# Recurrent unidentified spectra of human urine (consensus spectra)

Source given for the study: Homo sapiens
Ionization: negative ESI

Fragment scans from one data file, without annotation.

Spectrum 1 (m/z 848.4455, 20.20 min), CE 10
               m/z relative abundance
=====================================
          539.2502                999

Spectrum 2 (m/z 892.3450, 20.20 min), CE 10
               m/z relative abundance
=====================================
          352.0862                999

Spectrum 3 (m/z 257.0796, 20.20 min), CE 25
               m/z relative abundance
=====================================
          189.0920                244
          213.1496                 45
          229.0848                170
          231.1002                999
          232.1038                 57
          257.0798                 85

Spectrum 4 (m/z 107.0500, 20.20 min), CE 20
               m/z relative abundance
=====================================
          106.0426                 15
          107.0500                999

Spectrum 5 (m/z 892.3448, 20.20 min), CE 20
               m/z relative abundance
=====================================
          352.0863                999

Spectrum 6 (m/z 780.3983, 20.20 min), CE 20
               m/z relative abundance
=====================================
           87.0450                 92
          165.0921                130
          191.1078                299
          205.1235                143
          231.1391                 59
          235.0978                118
          249.1135                300
          257.0798                 26
          275.1292                241
          294.1714                 22
          334.2028                999
          352.0864                 65
          378.1925                544
          471.1137                 40
          544.2171                 20
          544.2920                 46

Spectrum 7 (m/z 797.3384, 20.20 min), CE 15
               m/z relative abundance
=====================================
          113.0241                 20
          175.0246                 33
          257.0490                 45
          257.0797                186
          352.0861                 55
          453.1757                 20
          539.2504                226
          561.2323                999

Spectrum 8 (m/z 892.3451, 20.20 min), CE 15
               m/z relative abundance
=====================================
          352.0862                999

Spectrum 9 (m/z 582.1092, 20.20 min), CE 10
               m/z relative abundance
=====================================
          187.0064                935
          188.0098                 45
          372.1119                207
          373.1156                 25
          535.3102                 23
          582.1084                999

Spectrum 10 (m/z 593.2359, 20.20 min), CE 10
               m/z relative abundance
=====================================
          187.0061                467
          188.0095                 49
          189.0017                 48
          593.2333                999

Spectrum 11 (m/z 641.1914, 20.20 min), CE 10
               m/z relative abundance
=====================================
          187.0060                999
          188.0097                 47
          641.1890                 90

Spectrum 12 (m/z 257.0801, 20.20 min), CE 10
               m/z relative abundance
=====================================
          231.1005                122
          232.1041                  6
          257.0801                999

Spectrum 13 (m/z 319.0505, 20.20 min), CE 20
               m/z relative abundance
=====================================
          113.0242                 49
          143.1076                 34
          174.9924                 87
          291.0553                 57
          293.0709                999
          319.0503                640

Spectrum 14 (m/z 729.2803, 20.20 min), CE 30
               m/z relative abundance
=====================================
          107.0486                 41
          187.0055                999
          188.0090                 82
          189.0013                 32

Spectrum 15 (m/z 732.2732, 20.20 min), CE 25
               m/z relative abundance
=====================================
          107.0487                 21
          187.0057                999
          188.0093                 69
          189.0015                 31

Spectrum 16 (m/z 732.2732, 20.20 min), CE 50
               m/z relative abundance
=====================================
           79.9557                176
           80.9635                 55
          107.0486                587
          108.0520                 33
          187.0055                999
          188.0091                 67
          189.0014                 24

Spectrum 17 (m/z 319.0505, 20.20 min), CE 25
               m/z relative abundance
=====================================
           85.0294                 22
          113.0243                 36
          143.1077                 40
          172.9769                 57
          174.9925                407
          291.0555                181
          293.0711                999
          319.0505                184

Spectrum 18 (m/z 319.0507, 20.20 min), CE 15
               m/z relative abundance
=====================================
           85.0294                  9
          113.0243                 44
          143.1077                 22
          174.9925                  9
          175.0247                 12
          191.1078                  9
          291.0552                  9
          293.0711                392
          319.0504                999

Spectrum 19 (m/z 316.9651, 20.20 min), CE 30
               m/z relative abundance
=====================================
           79.9566                 52
           80.9644                 21
          107.0495                136
          187.0065                999
          188.0100                 59
          209.0127                 47
          237.0078                 83

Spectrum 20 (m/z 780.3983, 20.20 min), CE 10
               m/z relative abundance
=====================================
          334.2027                 55
          352.0865                 47
          378.1925                233
          544.2919                999

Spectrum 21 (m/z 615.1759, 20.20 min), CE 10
               m/z relative abundance
=====================================
          187.0061                999
          188.0097                 82
          189.0021                 60
          427.0746                 59
          510.0848                 45

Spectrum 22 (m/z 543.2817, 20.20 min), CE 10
               m/z relative abundance
=====================================
          113.0233                  6
          175.0240                  8
          187.0063                119
          188.0095                  7
          193.0346                  8
          397.0034                 21
          457.2452                  8
          475.1579                 27
          476.1628                  5
          543.2814                999

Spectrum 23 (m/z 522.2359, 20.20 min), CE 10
               m/z relative abundance
=====================================
          113.0243                 12
          175.0248                 12
          213.1134                 33
          257.0791                  8
          312.2182                 12
          334.2026                 16
          378.1924                 25
          522.2344                999

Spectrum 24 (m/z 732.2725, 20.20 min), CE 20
               m/z relative abundance
=====================================
          187.0058                999
          188.0093                140
          189.0016                182

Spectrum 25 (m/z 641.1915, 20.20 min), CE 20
               m/z relative abundance
=====================================
           96.9588                 62
          113.0231                 35
          116.9271                 21
          175.0236                 21
          187.0059                999
          188.0093                 56
          189.0016                 20
          289.9724                 23
          641.1891                 96

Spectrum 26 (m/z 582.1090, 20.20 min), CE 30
               m/z relative abundance
=====================================
          107.0490                 28
          113.0230                 43
          187.0059                999
          188.0093                 50
          292.1547                 30
          372.1113                578
          373.1145                 71
          480.2596                 61

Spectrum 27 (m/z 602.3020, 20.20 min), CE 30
               m/z relative abundance
=====================================
           96.9600                 55
          113.0243                 47
          114.0274                  7
          175.0247                 13
          193.0352                  6
          231.1001                 27
          232.1039                 15
          257.0797                112
          258.0830                 56
          426.1960                298
          427.1984                  6
          539.2486                  8
          602.3008                999

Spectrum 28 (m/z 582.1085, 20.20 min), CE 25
               m/z relative abundance
=====================================
          113.0232                 33
          187.0059                999
          188.0095                 55
          372.1114                500
          373.1148                 61

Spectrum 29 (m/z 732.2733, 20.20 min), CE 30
               m/z relative abundance
=====================================
          107.0486                 38
          187.0055                999
          188.0091                 39
          189.0011                 23

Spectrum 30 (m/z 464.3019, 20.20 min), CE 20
               m/z relative abundance
=====================================
           85.0282                 12
           95.0124                 10
          113.0233                 75
          114.0264                 10
          175.0238                 32
          176.0269                  6
          187.0061                102
          193.0344                 21
          254.9957                 25
          258.9361                  8
          287.1472                  7
          287.1857                  7
          288.1231                  7
          288.1503                  7
          299.8886                  8
          305.0032                 36
          364.0105                  7
          367.1580                 10
          384.9598                 17
          385.1690                 13
          397.0028                 38
          464.3012                999
